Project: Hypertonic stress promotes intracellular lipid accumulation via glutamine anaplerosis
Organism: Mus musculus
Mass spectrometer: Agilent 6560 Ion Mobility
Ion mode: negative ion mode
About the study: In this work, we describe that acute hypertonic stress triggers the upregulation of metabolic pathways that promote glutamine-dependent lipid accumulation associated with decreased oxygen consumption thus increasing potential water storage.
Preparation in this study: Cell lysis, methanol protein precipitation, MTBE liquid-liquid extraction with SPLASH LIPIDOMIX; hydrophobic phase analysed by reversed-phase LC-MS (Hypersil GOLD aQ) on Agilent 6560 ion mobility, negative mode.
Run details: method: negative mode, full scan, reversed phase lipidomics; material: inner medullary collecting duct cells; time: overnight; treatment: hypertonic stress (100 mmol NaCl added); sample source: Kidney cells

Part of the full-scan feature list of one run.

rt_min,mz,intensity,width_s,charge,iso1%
20.40,253.008,8.6e3,18,-,-
20.41,369.034,1.2e4,12,-,-
20.41,387.202,9.1e3,184,-,-
20.41,1012.059,7.9e3,42,-,-
20.43,233.000,9.2e3,8,-,-
20.45,242.991,1.6e4,31,-,-
20.45,251.010,9.8e3,19,-,-
20.46,250.994,1.2e4,19,-,-
20.48,349.009,1.5e4,7,-,-
20.50,349.006,1.5e4,451,-,-
20.50,999.063,1.1e4,399,-,-
20.50,1207.080,8.3e3,75,-,-
20.51,337.000,1.6e4,15,-,-
20.51,304.997,1.4e4,5,-,-
20.51,305.020,1.3e4,5,-,-
20.51,294.997,1.2e4,14,-,-
20.51,431.228,9.5e3,162,-,-
20.53,230.987,1.3e4,27,-,-
20.53,299.150,9.1e3,158,-,-
20.53,200.999,8.2e3,17,-,-
20.55,339.007,2.0e4,447,-,-
20.55,257.003,1.5e4,445,-,-
20.55,231.004,1.3e4,27,-,-
20.55,238.995,8.9e3,10,-,-
20.56,232.985,1.0e4,139,-,-
20.56,271.018,8.8e3,8,-,-
20.58,357.190,8.5e3,142,-,-
20.60,355.014,2.1e4,220,-,-
20.60,804.575,7.7e3,15,-,-
20.63,263.001,1.3e4,17,-,-
20.65,286.999,1.9e4,414,-,-
20.65,242.988,1.5e4,7,-,-
20.65,266.988,1.3e4,38,-,-
20.65,251.002,1.1e4,30,-,-
20.66,367.009,1.5e4,216,-,-
20.68,259.001,2.3e4,301,-,-
20.68,365.012,1.5e4,408,-,-
20.68,241.007,1.5e4,150,-,-
20.68,337.028,1.2e4,15,-,-
20.70,264.991,1.3e4,15,-,-
20.70,1007.065,1.1e4,440,-,-
20.70,1195.078,7.9e3,134,-,-
20.71,335.006,1.5e4,360,-,-
20.71,162.998,7.8e3,17,-,-
20.73,919.057,1.3e4,439,-,-
20.75,437.018,1.9e4,441,-,-
20.75,289.007,1.7e4,296,-,-
20.75,313.238,8.8e3,67,-,-
20.76,242.990,1.7e4,13,-,-
20.78,361.009,1.6e4,227,-,-
20.78,1003.063,1.1e4,427,-,-
20.78,1294.916,8.3e3,19,-,-
20.79,341.005,2.5e4,443,-,-
20.79,447.018,1.7e4,267,-,-
20.79,265.009,1.0e4,15,-,-
20.81,305.021,1.3e4,41,-,-
20.81,262.994,1.2e4,8,-,-
20.81,263.010,1.0e4,8,-,-
20.83,527.024,1.6e4,449,-,-
20.83,230.988,1.4e4,32,-,-
20.84,337.027,1.2e4,4,-,-
20.86,224.998,1.4e4,297,-,-
20.86,264.995,1.3e4,8,-,-
20.86,267.000,1.1e4,9,-,-
20.88,254.988,1.6e4,74,-,-
20.89,305.006,1.4e4,6,-,-
20.89,271.004,1.1e4,18,-,-
20.91,253.009,7.7e3,36,-,-
20.93,821.049,1.4e4,450,-,-
20.93,207.005,8.8e3,65,-,-
20.93,238.995,8.3e3,23,-,-
20.94,192.991,1.7e4,297,-,-
20.96,303.003,1.5e4,47,-,-
20.96,295.002,1.4e4,59,-,-
20.96,229.144,1.3e4,414,-,-
20.96,205.006,7.8e3,7,-,-
20.96,116.996,7.8e3,6,-,-
20.98,263.004,1.2e4,9,-,-
20.99,461.019,1.4e4,405,-,-
20.99,297.002,1.4e4,82,-,-
20.99,271.004,1.2e4,12,-,-
20.99,214.996,9.8e3,65,-,-
21.01,489.019,1.4e4,110,-,-
21.01,1191.080,7.7e3,40,-,-
21.03,202.995,8.7e3,11,-,-
21.04,791.046,1.4e4,455,-,-
21.04,273.009,1.4e4,18,-,-
21.04,292.998,1.2e4,36,-,-
21.04,243.123,8.0e3,20,-,-
21.06,263.010,1.1e4,9,-,-
21.06,1017.063,1.0e4,424,-,-
21.06,1241.085,7.9e3,13,-,-
21.08,229.008,9.6e3,160,-,-
21.09,162.983,1.2e4,315,-,-
21.09,154.993,8.2e3,20,-,-
21.13,244.996,1.4e4,21,-,-
21.13,219.004,1.2e4,147,-,-
21.13,251.003,1.1e4,6,-,-
21.14,304.997,1.5e4,41,-,-
21.16,931.058,1.1e4,101,-,-
21.16,166.994,7.7e3,42,-,-
21.18,373.010,2.4e4,446,-,-
21.18,238.995,7.9e3,10,-,-
21.19,299.000,1.6e4,115,-,-
21.19,251.001,1.2e4,4,-,-
21.19,266.999,1.2e4,16,-,-
21.19,243.004,1.1e4,11,-,-
21.21,557.027,1.3e4,107,-,-
21.21,205.006,7.7e3,7,-,-
21.23,809.048,1.3e4,451,-,-
21.23,230.996,1.1e4,8,-,-
21.23,369.032,1.1e4,10,-,-
21.24,391.006,2.0e4,445,-,-
21.24,273.015,1.6e4,9,-,-
21.24,336.999,1.4e4,6,-,-
21.24,270.998,1.0e4,8,-,-
21.24,271.018,8.6e3,8,-,-
21.24,1133.074,8.3e3,183,-,-
21.26,242.988,1.7e4,19,-,-
21.26,272.996,1.2e4,9,-,-
21.28,553.026,1.4e4,452,-,-
21.29,369.005,1.8e4,75,-,-
21.33,250.994,1.2e4,8,-,-
21.36,1065.069,9.7e3,392,-,-
21.36,127.040,9.7e3,80,-,-
21.38,719.041,1.5e4,449,-,-
21.38,265.009,1.0e4,79,-,-
21.38,1035.067,9.9e3,390,-,-
21.39,242.992,1.6e4,9,-,-
21.41,773.045,1.3e4,449,-,-
21.41,260.999,1.1e4,76,-,-
21.41,483.044,1.1e4,9,-,-
21.41,178.994,8.5e3,123,-,-
21.43,305.006,1.4e4,17,-,-
21.43,245.003,1.3e4,7,-,-
21.44,675.037,1.6e4,446,-,-
21.44,216.992,1.4e4,430,-,-
21.44,251.002,1.1e4,14,-,-
21.52,423.011,2.1e4,445,-,-
21.52,276.996,1.9e4,177,-,-
21.52,244.996,1.3e4,8,-,-
21.52,230.998,1.3e4,13,-,-
21.52,803.043,1.2e4,13,-,-
21.54,485.018,1.5e4,449,-,-
21.54,345.008,1.4e4,89,-,-
21.54,292.997,1.1e4,27,-,-
21.56,327.002,1.4e4,102,-,-
21.59,242.991,1.6e4,57,-,-
21.59,154.993,8.1e3,16,-,-
21.61,336.999,1.6e4,27,-,-
21.61,335.006,1.4e4,89,-,-
21.61,279.002,1.2e4,172,-,-
21.61,483.043,1.2e4,6,-,-
21.62,253.009,7.8e3,36,-,-
21.64,285.001,1.5e4,394,-,-
21.64,244.995,1.3e4,16,-,-
21.64,231.004,1.2e4,22,-,-
21.64,267.006,1.1e4,15,-,-
21.64,243.123,8.5e3,73,-,-
21.66,238.995,8.9e3,22,-,-
21.67,283.003,1.4e4,123,-,-
21.67,212.998,1.1e4,92,-,-
21.69,239.011,8.1e3,13,-,-
21.71,261.000,1.1e4,14,-,-
21.71,1183.080,9.0e3,52,-,-
21.71,202.995,7.9e3,57,-,-
21.72,304.997,1.3e4,25,-,-
21.74,315.004,1.2e4,15,-,-
21.74,233.004,1.0e4,139,-,-
21.76,489.019,1.3e4,90,-,-
21.76,292.997,1.1e4,8,-,-
21.76,1165.077,8.0e3,106,-,-
21.77,264.991,1.5e4,79,-,-
21.79,270.998,1.1e4,14,-,-
21.79,185.082,1.1e4,283,-,-
21.81,483.019,1.7e4,69,-,-
21.82,293.002,1.1e4,12,-,-
21.87,243.004,1.0e4,8,-,-
21.89,255.004,1.0e4,5,-,-
21.89,207.005,8.2e3,12,-,-
21.91,347.007,1.3e4,165,-,-
21.92,187.097,8.2e3,15,-,-
21.92,221.003,7.7e3,11,-,-
21.94,357.190,8.2e3,16,-,-
21.94,200.999,8.1e3,17,-,-
21.96,266.999,1.2e4,14,-,-
21.96,921.058,1.2e4,106,-,-
21.97,303.004,1.3e4,53,-,-
21.99,154.993,8.1e3,44,-,-
21.99,1143.077,7.8e3,86,-,-
22.01,337.008,1.5e4,19,-,-
22.01,245.001,1.3e4,10,-,-
22.01,1169.078,7.9e3,78,-,-
22.02,230.988,1.2e4,14,-,-
22.02,214.995,1.1e4,52,-,-
22.04,575.029,1.3e4,110,-,-
22.04,250.995,1.2e4,12,-,-
22.04,251.010,9.9e3,12,-,-
22.04,207.000,7.8e3,10,-,-
22.07,545.024,1.5e4,266,-,-
22.07,587.027,1.4e4,118,-,-
22.07,273.016,1.3e4,7,-,-
22.07,272.996,1.3e4,7,-,-
22.11,369.002,1.7e4,17,-,-
22.12,343.005,1.3e4,47,-,-
22.14,321.008,1.6e4,446,-,-
22.14,304.997,1.5e4,19,-,-
22.14,313.238,8.8e3,62,-,-
22.16,305.006,1.4e4,24,-,-
22.16,263.002,1.3e4,22,-,-
22.16,218.988,1.3e4,145,-,-
22.16,266.988,1.1e4,12,-,-
22.16,205.007,8.3e3,5,-,-
22.17,409.010,1.4e4,409,-,-
22.17,297.002,1.3e4,34,-,-
22.17,305.020,1.2e4,19,-,-
22.19,230.997,1.2e4,15,-,-
22.22,399.012,1.6e4,82,-,-
22.22,238.995,9.5e3,32,-,-
22.22,1167.079,8.1e3,83,-,-
22.24,254.988,1.5e4,53,-,-
22.24,220.985,1.0e4,51,-,-
22.25,325.185,1.8e4,392,-,-
22.25,273.010,1.4e4,52,-,-
22.25,567.025,1.3e4,47,-,-
22.27,387.015,1.7e4,227,-,-
22.27,262.994,1.2e4,13,-,-
22.29,244.996,1.4e4,52,-,-
22.30,260.998,1.0e4,50,-,-
22.30,200.999,8.2e3,15,-,-
22.32,337.000,1.4e4,18,-,-
22.32,503.020,1.4e4,108,-,-
22.32,393.010,1.3e4,49,-,-
22.32,292.999,1.2e4,11,-,-
22.32,299.186,8.7e3,6,-,-
22.32,162.998,8.1e3,23,-,-
22.34,166.994,9.0e3,56,-,-
22.37,315.007,1.4e4,367,-,-
22.37,337.028,1.3e4,14,-,-
22.39,381.009,1.5e4,96,-,-
22.40,283.001,1.4e4,11,-,-
22.42,295.002,1.3e4,58,-,-
22.42,292.998,1.2e4,28,-,-
22.42,311.004,1.1e4,186,-,-
22.44,212.999,1.2e4,31,-,-
22.44,231.004,1.1e4,17,-,-
22.44,257.175,9.3e3,125,-,-
22.45,403.012,1.6e4,92,-,-
22.45,155.071,1.2e4,437,-,-
22.45,815.049,1.2e4,57,-,-
22.45,329.006,1.2e4,39,-,-
22.45,357.190,9.0e3,51,-,-
22.47,311.169,1.4e4,443,-,-
22.47,271.005,1.1e4,15,-,-
22.47,489.271,8.5e3,81,-,-
22.47,474.285,8.1e3,55,-,-
22.49,369.005,1.9e4,23,-,-
22.49,315.007,1.2e4,24,-,-
22.49,111.045,9.9e3,214,-,-
22.49,205.006,9.4e3,11,-,-
22.49,1173.079,7.7e3,134,-,-
22.50,385.014,1.4e4,9,-,-
22.50,222.999,9.7e3,29,-,-
22.52,304.997,1.3e4,8,-,-
22.54,274.999,1.6e4,292,-,-
22.54,242.988,1.4e4,8,-,-
22.54,215.128,8.9e3,181,-,-
22.54,315.144,8.2e3,42,-,-
22.55,567.026,1.0e4,23,-,-
22.57,283.006,1.3e4,9,-,-
22.57,127.040,8.4e3,57,-,-
22.59,327.003,1.2e4,23,-,-
22.60,230.997,9.2e3,6,-,-
22.64,287.001,1.5e4,7,-,-
22.64,216.993,7.9e3,14,-,-
22.65,295.001,9.2e3,19,-,-
22.65,457.020,9.2e3,6,-,-
22.67,541.026,9.5e3,21,-,-
22.67,233.001,8.1e3,7,-,-
22.70,457.017,9.3e3,19,-,-
22.72,596.526,1.8e4,8,-,-
22.72,373.186,9.2e3,209,-,-
22.72,387.202,8.5e3,39,-,-
22.74,317.160,9.5e3,276,-,-
22.75,185.028,1.1e4,323,-,-
22.75,243.123,9.2e3,34,-,-
22.80,299.150,8.1e3,51,-,-
22.80,866.589,7.9e3,10,-,-
22.80,299.004,7.8e3,15,-,-
22.82,257.139,9.2e3,218,-,-
22.82,159.066,8.4e3,34,-,-
22.84,814.559,1.9e4,16,1,47
22.84,802.560,1.8e4,24,1,55
22.84,840.575,1.1e4,15,1,46
22.84,331.000,8.0e3,6,-,-
22.85,786.529,2.5e4,18,1,51
22.85,870.622,1.8e4,16,1,56
22.85,774.549,1.1e4,20,-,-
22.85,355.015,9.9e3,16,-,-
22.85,345.155,9.0e3,34,-,-
22.85,245.103,8.9e3,20,-,-
22.85,283.005,8.6e3,15,-,-
22.85,365.013,8.3e3,17,-,-
22.85,369.009,7.8e3,9,-,-
22.87,259.118,1.5e4,30,-,-
22.87,319.005,1.2e4,20,-,-
22.87,287.001,8.8e3,16,-,-
22.87,259.154,8.4e3,17,-,-
22.89,321.011,8.5e3,12,-,-
22.89,273.098,8.3e3,26,-,-
22.89,337.012,7.9e3,13,-,-
22.92,215.092,1.5e4,64,-,-
22.92,100.933,1.1e4,33,-,-
22.94,159.977,1.2e4,23,-,-
22.97,596.526,2.1e4,20,1,50
22.97,201.077,8.5e3,27,-,-
22.98,231.087,2.4e4,22,-,-
22.98,145.050,1.4e4,29,-,-
23.05,506.333,1.9e4,8,-,-
23.05,776.545,8.0e3,17,1,46
23.10,146.965,1.1e4,33,-,-
23.33,304.913,8.4e3,22,-,-
23.43,184.950,1.0e4,23,1,22
23.43,210.949,7.8e3,28,-,-
23.58,136.983,1.5e4,27,-,-
23.68,206.972,1.5e4,135,-,-
27.38,244.986,9.4e3,22,1,9
27.40,180.988,1.3e4,26,-,-
27.86,421.187,2.1e4,9,1,32
27.88,201.113,1.1e4,9,1,11
27.93,276.994,1.1e4,59,-,-
27.96,262.997,7.9e3,10,-,-
27.98,245.000,9.2e3,34,-,-
28.13,287.001,7.7e3,16,-,-
28.14,326.996,8.8e3,15,-,-
28.16,262.996,1.0e4,7,-,-
28.23,262.993,9.2e3,7,-,-
28.23,321.008,9.1e3,86,-,-
28.29,230.988,1.0e4,59,-,-
28.31,254.987,1.0e4,30,-,-
28.31,294.996,8.1e3,14,-,-
28.34,262.996,1.1e4,10,-,-
28.34,236.997,1.1e4,101,-,-
28.36,369.001,9.5e3,42,-,-
28.43,280.998,9.6e3,21,-,-
28.43,276.995,9.6e3,32,-,-
28.46,215.129,1.3e4,9,1,14
28.46,254.991,9.7e3,8,-,-
28.48,299.002,8.1e3,20,-,-
28.53,262.993,9.5e3,4,-,-
28.56,326.999,1.0e4,36,-,-
28.56,399.012,9.6e3,39,-,-
28.56,295.000,8.1e3,25,-,-
28.56,305.002,7.8e3,9,-,-
28.59,403.011,7.7e3,10,-,-
28.61,254.987,9.9e3,54,-,-
28.61,298.999,9.1e3,24,-,-
28.62,264.992,8.9e3,39,-,-
28.62,435.013,7.7e3,29,-,-
28.66,269.001,1.0e4,84,-,-
28.67,286.997,1.2e4,44,-,-
28.67,353.008,9.0e3,84,-,-
28.71,274.996,8.7e3,118,-,-
28.74,387.019,1.0e4,60,-,-
28.74,337.000,8.1e3,13,-,-
28.76,483.019,7.7e3,31,-,-
28.81,333.010,9.1e3,79,-,-
28.81,304.997,8.7e3,20,-,-
28.82,419.013,9.8e3,61,1,18
28.82,355.008,8.6e3,8,-,-
28.86,403.013,1.1e4,48,-,-
28.86,267.005,8.1e3,67,-,-
28.89,262.994,8.2e3,16,-,-
28.89,283.001,8.0e3,55,-,-
28.91,305.001,9.2e3,19,-,-
28.96,335.003,9.5e3,48,-,-
28.96,343.005,8.0e3,73,-,-
28.97,319.002,1.2e4,98,-,-
29.01,409.001,9.1e3,9,-,-
29.01,266.987,8.1e3,67,-,-
29.02,229.144,1.8e4,10,1,14
29.07,451.019,1.0e4,46,-,-
29.11,262.998,8.5e3,19,-,-
29.12,501.023,1.2e4,43,-,-
29.22,431.015,8.8e3,64,-,-
29.24,337.001,1.1e4,25,-,-
29.24,315.002,8.1e3,24,-,-
29.27,301.004,9.6e3,94,-,-
29.29,477.019,8.7e3,58,-,-
29.31,295.001,8.1e3,24,-,-
29.32,264.992,9.3e3,47,-,-
29.34,280.996,9.1e3,75,-,-
29.35,427.015,8.2e3,59,-,-
29.35,335.003,7.8e3,12,-,-
29.42,381.007,1.0e4,97,-,-
29.42,337.005,9.1e3,7,-,-
29.52,262.998,8.7e3,16,-,-
29.54,379.009,9.9e3,38,-,-
29.54,321.004,8.8e3,11,-,-
29.55,243.160,2.0e4,11,1,18
